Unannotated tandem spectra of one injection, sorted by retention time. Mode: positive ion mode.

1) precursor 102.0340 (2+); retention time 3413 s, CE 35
81.710 | 999 / 90.301 | 143

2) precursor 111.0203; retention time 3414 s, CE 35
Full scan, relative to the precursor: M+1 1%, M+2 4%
102.092 | 999 / 78.996 | 328 / 105.055 | 322 / 69.977 | 144 / 106.023 | 119

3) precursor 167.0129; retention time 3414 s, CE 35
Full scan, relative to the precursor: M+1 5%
125.951 | 999

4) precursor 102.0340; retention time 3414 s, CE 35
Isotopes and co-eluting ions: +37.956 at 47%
81.713 | 999 / 90.325 | 171

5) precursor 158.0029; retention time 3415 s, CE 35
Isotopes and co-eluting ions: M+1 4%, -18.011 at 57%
117.017 | 999 / 107.038 | 191

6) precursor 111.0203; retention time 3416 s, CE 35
107.915 | 999 / 102.094 | 152 / 70.094 | 122

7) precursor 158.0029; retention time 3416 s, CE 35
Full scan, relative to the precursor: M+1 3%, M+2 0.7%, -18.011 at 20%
116.987 | 999 / 107.035 | 194

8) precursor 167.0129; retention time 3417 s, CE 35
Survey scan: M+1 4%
126.034 | 999

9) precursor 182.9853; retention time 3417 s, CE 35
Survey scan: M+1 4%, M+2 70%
141.959 | 999 / 139.012 | 172

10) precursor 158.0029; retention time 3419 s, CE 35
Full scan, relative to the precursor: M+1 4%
116.936 | 999 / 107.001 | 205 / 96.999 | 162 / 118.040 | 49

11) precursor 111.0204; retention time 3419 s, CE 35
89.970 | 999 / 88.024 | 59

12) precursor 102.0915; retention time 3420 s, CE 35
81.620 | 999 / 90.339 | 283 / 60.134 | 227

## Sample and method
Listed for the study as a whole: Physcomitrium patens, blank sample
MS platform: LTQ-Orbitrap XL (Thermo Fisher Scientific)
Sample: strain: Gransden; tissue: gametophore; organism: Physcomitrium patens
Title: Physcomitrella patens metabolite analysis using stable isotopes
